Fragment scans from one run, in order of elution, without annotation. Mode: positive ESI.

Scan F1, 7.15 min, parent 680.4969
665.442:7 663.450:24 609.390:10 608.392:25 607.387:60 553.339:8 552.328:29 551.327:100 496.262:22 495.264:71 440.213:19 439.205:47 383.140:13 327.083:8

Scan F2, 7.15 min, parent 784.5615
781.549:4 663.451:6 607.380:6 553.325:8 551.325:8 495.273:12 439.185:5 267.157:4 178.917:4 125.098:4 124.087:8 123.095:19 122.097:100 120.065:5

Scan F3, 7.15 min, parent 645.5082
643.228:95 642.444:65 339.224:100

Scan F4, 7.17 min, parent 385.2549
275.115:11 274.122:19 273.122:100 231.104:5 161.995:11 160.996:49 118.971:5 102.010:33

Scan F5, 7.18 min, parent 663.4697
608.385:6 607.389:29 553.327:10 552.327:23 551.326:74 497.270:5 496.266:38 495.265:100 440.203:12 439.204:49 384.140:8 383.137:30 327.077:12 251.048:6

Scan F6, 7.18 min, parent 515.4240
515.417:9 513.412:100 428.366:4 401.225:4 258.149:5 179.044:5 161.023:7 143.019:6 133.031:12 117.018:4

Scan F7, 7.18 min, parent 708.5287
664.437:7 663.458:20 609.422:10 608.399:41 607.390:79 553.318:9 552.333:20 551.321:76 496.270:27 495.263:100 482.073:8 440.201:25 439.201:44 383.131:10

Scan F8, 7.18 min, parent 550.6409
548.597:56 547.418:56 532.548:35 325.041:57 300.351:50 299.349:100 298.349:72 234.224:44

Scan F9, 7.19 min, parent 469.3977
467.383:41 286.033:30 173.116:55 172.115:100 116.055:52

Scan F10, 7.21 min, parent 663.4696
608.382:7 607.396:22 553.316:9 552.333:23 551.328:47 497.261:6 496.266:33 495.260:100 440.199:12 439.201:61 384.150:7 383.142:34 363.173:5 327.078:9

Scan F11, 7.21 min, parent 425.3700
423.323:100 407.312:23 356.129:20 220.160:43 215.186:34

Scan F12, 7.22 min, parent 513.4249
511.399:88 510.496:65 344.361:68 249.165:59 238.959:62 175.151:76 133.031:79 89.007:100

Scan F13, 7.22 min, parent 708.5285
705.418:10 664.469:15 663.454:53 608.402:22 607.387:63 553.338:10 552.326:30 551.324:87 496.274:21 495.262:100 440.201:31 439.199:26 383.141:29 328.070:8

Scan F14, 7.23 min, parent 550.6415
547.402:17 511.418:19 483.318:32 308.144:18 299.356:76 298.346:100 296.336:17 281.223:23 233.230:21 197.134:25

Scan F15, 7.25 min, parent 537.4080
535.320:72 534.489:100 534.341:58 516.249:72 499.651:61 380.198:83 317.238:67 298.353:72 286.187:53 279.249:67 260.159:78 257.135:69 256.134:75

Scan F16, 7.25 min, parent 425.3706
423.322:100 408.353:8 393.271:6 391.254:4 375.234:6 354.991:5 326.293:6 314.180:4 308.243:5 286.172:5 255.064:5 174.038:4

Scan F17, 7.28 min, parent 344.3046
330.276:21 329.269:62 328.265:100 315.255:12 314.246:14 312.230:7 287.230:6 272.201:11 245.177:16 230.151:18 200.053:5 188.076:5 162.019:5 157.100:9

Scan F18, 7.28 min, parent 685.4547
683.542:80 655.412:67 602.200:87 591.379:70 383.150:73 361.022:97 344.282:100 311.307:73 260.180:67 194.129:97 186.097:63

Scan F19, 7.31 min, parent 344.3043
342.225:29 329.267:100 328.263:97 315.258:20 314.245:28 297.058:16 288.227:17 258.186:20 245.180:21 232.162:17 184.017:22 175.068:15 170.086:14 95.061:20

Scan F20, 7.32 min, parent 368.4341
366.378:87 324.319:49 285.297:100 284.294:44 189.075:72 174.057:59 102.090:79

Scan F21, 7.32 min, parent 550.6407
548.606:51 490.325:20 355.078:22 313.167:40 299.348:21 298.351:100 296.323:45 291.069:21 287.178:19 205.208:20

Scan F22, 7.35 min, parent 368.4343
366.358:23 354.272:26 285.303:51 284.299:100 226.217:18 201.164:20 188.068:25 186.184:26

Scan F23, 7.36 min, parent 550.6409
548.417:45 547.328:58 530.520:49 505.454:40 445.337:53 347.312:38 299.345:47 298.344:100

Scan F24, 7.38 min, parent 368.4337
353.322:35 285.330:28 284.291:100

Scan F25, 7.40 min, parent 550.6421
548.690:20 548.476:32 547.488:48 497.283:100 441.216:32 363.166:40 312.194:31 309.105:40 298.341:89 229.158:31 210.128:48 209.141:32 191.182:34

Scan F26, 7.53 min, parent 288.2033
288.201:100 286.183:36 215.093:10 214.262:8 200.072:13 189.067:11 188.060:10 186.056:52 176.072:10 175.061:48 159.068:9 147.071:18 145.047:8 90.979:9

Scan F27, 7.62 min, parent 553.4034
551.630:18 550.628:30 315.184:5 314.182:18 313.182:100 312.179:6 298.346:7 264.204:4 263.202:11

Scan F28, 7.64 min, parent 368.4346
285.021:100 148.219:100

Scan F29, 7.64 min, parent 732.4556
677.390:14 676.379:22 527.278:40 526.270:100 508.254:17 470.207:23 459.268:8 427.190:14 426.183:18 338.119:12 286.174:11 258.154:14 226.122:8 191.140:8

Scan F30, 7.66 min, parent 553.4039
551.630:53 550.630:88 508.443:4 315.180:20 314.184:25 313.184:100 312.172:7 299.337:5 298.347:12 286.184:8 264.207:6 263.200:7 197.171:4

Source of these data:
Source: Pseudomonas aeruginosa
Acquired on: microTOF LC
Extract: ethyl acetate/methanol
Genotype: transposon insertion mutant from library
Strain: PA14
Study: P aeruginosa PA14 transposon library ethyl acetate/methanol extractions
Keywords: proteomics
